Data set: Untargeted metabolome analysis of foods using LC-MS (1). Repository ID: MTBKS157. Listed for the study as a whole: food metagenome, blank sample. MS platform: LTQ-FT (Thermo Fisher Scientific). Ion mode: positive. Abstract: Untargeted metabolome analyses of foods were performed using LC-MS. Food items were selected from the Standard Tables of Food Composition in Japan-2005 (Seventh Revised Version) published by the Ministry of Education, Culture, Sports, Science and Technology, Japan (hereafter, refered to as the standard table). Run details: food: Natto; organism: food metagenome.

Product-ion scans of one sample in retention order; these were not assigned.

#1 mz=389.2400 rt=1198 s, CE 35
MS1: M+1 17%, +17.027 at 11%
[
222.2781/3
240.0907/23
272.1782/3
353.2930/3
371.2337/100
372.1456/5
]

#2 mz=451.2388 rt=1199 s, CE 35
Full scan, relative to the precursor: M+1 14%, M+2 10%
[
204.2497/13
249.1153/11
319.9542/11
322.3234/20
415.1047/47
416.4781/42
421.0521/13
432.4400/60
433.3444/100
434.2915/43
438.1861/24
441.2260/18
441.9488/63
442.8069/11
]

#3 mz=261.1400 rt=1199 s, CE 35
[
85.9810/9
130.0001/4
148.0328/100
215.0582/4
226.1274/5
242.2695/8
243.1187/56
244.0953/25
252.0457/3
]

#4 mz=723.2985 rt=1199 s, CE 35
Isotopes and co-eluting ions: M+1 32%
[
219.1682/35
472.8558/16
476.3284/14
477.4630/11
478.4188/10
508.1879/11
566.4648/56
655.6192/21
662.6023/18
687.5350/18
688.3220/12
704.4406/89
705.4303/100
706.4723/20
]

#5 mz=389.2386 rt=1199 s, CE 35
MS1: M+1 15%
[
240.1329/24
258.2049/4
290.1164/4
325.2224/3
353.2625/5
371.3073/100
372.1358/6
379.7794/9
]

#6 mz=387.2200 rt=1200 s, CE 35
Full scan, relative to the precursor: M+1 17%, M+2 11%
[
175.2097/3
187.0673/5
203.1545/100
254.0309/12
255.2553/5
272.0403/10
274.3239/4
352.3921/6
369.2885/19
370.2279/6
377.9746/14
]

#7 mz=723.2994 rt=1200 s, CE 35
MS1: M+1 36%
[
219.2325/34
518.3846/8
519.2344/9
558.2192/9
566.3668/39
567.5273/12
576.1649/11
662.3312/19
663.5421/8
686.4243/10
687.2505/11
704.3794/100
705.4493/81
706.4067/11
]

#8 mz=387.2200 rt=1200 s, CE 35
[
175.1909/10
187.1178/8
203.1384/100
217.0547/6
254.2063/9
255.1463/8
270.2231/6
272.0388/13
274.2782/14
352.2495/7
369.2188/51
370.3852/12
377.9078/36
378.7430/6
]

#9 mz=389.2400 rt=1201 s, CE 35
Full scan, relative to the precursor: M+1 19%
[
240.1023/21
258.1251/4
290.2634/4
353.3468/3
371.2273/100
372.3091/4
]

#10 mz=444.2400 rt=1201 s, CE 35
[
197.1053/6
199.1749/8
203.1225/54
218.0630/14
242.1617/40
244.2377/9
246.1679/10
345.1857/6
409.0715/12
425.2429/13
426.2669/100
427.2726/67
435.2456/12
437.6761/6
]

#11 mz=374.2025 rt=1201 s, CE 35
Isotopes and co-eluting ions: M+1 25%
[
147.0271/6
225.1324/4
226.0279/12
243.1414/34
260.2582/4
284.9295/4
288.2176/6
293.3226/6
338.6550/3
340.1165/11
356.2407/99
357.2539/100
364.8972/16
365.8226/9
]

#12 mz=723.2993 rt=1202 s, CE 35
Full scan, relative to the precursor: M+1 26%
[
219.1493/66
453.5515/13
479.3152/13
566.4368/64
576.2368/15
583.2195/17
590.2015/15
604.1886/13
606.1693/14
616.2786/14
661.9594/22
704.5870/100
705.4348/100
706.3532/20
]

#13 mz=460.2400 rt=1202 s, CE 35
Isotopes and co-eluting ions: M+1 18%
[
197.1026/7
217.9096/5
246.1093/25
247.1847/5
284.2253/7
313.3020/6
329.2864/6
341.2131/14
343.1749/6
361.2353/36
398.2721/14
424.2851/7
442.2122/100
451.7110/9
]

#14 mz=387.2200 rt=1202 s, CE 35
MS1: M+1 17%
[
187.1028/6
203.1068/100
254.1936/7
255.0582/4
271.9825/6
287.9333/10
369.2043/20
378.1275/18
]

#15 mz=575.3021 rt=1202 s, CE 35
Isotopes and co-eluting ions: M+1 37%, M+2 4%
[
217.1244/9
313.1851/8
330.0897/8
331.1807/30
332.2142/7
349.1157/67
350.2692/12
425.2710/15
443.2299/96
444.3038/22
540.3884/9
557.3182/100
558.2728/70
559.3388/9
]

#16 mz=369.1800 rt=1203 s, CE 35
[
146.9836/10
218.1521/4
234.2178/3
239.1326/3
251.1545/29
252.1282/5
346.9155/6
352.2444/4
360.4381/100
361.2838/8
]

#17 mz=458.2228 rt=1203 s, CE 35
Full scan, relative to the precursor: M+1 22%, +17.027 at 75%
[
197.0857/7
245.1598/6
246.1202/25
284.1382/10
313.1768/7
329.2895/6
341.2662/14
343.2743/6
361.2317/38
398.3148/12
424.2664/7
442.2199/100
450.3119/6
451.1455/5
]

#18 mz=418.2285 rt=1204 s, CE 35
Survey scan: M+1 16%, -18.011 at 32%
[
230.0978/7
248.0784/6
285.1587/7
299.1982/5
382.2477/5
400.1600/100
401.2375/4
408.8764/4
]

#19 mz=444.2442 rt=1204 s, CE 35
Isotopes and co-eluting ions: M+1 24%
[
203.1497/48
242.0819/26
244.1611/6
245.0510/4
246.0941/10
298.0777/8
327.4016/4
331.2430/4
345.3051/5
409.3055/17
426.2268/100
427.1743/68
435.0533/17
435.7776/4
]

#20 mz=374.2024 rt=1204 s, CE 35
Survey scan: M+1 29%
[
226.0415/4
243.0120/30
293.2927/4
340.2465/9
356.3510/100
357.2997/68
364.7759/7
365.9198/7
]

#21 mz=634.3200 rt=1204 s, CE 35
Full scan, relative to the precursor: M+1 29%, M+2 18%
[
244.1627/100
324.1665/7
340.3935/10
341.2089/14
358.2891/55
391.2346/14
488.2913/6
519.3355/7
527.3696/6
532.2271/14
615.4510/8
616.3680/39
617.3257/44
625.1788/10
]

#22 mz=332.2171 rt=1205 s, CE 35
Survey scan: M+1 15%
[
185.1992/7
198.9520/8
213.1049/100
243.0263/4
314.2280/62
]

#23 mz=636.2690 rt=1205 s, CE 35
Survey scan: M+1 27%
[
244.2353/22
245.2398/14
324.2560/13
324.9395/100
342.8140/11
358.3383/13
359.2560/10
479.2492/17
486.8970/76
504.9023/9
600.3018/8
617.3937/69
618.3988/67
619.3202/10
]

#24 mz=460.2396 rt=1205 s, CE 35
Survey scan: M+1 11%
[
197.0885/8
218.1988/6
245.2081/4
246.2403/25
284.0977/11
313.1552/8
314.1512/4
341.2540/17
343.2775/8
361.2264/52
398.3226/12
424.2757/9
441.4102/8
442.2832/100
]

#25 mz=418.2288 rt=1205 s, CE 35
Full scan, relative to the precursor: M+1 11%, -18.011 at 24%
[
248.1316/6
285.1475/5
299.2071/6
382.2683/5
400.2419/100
401.2263/3
408.7859/3
]

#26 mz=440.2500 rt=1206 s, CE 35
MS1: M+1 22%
[
197.0350/19
227.1277/7
244.2218/78
294.1764/6
341.2941/100
419.0364/3
421.4419/6
422.3433/12
430.8684/6
433.8074/11
]

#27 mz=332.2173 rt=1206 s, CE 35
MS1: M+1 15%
[
185.1030/8
199.0675/6
213.0243/100
314.2010/61
]

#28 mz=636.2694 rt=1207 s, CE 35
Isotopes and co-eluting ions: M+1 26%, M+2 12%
[
244.1781/31
245.1846/13
325.0872/100
342.2688/8
342.8721/8
358.2406/12
359.2338/8
479.2898/18
486.8651/66
504.7228/12
600.3920/11
617.4078/71
618.3584/80
619.4141/9
]

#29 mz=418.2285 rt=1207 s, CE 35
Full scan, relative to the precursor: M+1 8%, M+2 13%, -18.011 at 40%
[
230.0820/4
248.1328/7
285.0898/4
299.1317/12
400.2533/100
]

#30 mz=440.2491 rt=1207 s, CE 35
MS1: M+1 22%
[
197.0042/9
227.0605/5
244.1909/70
294.1483/4
341.2032/100
421.3771/5
422.3324/8
]
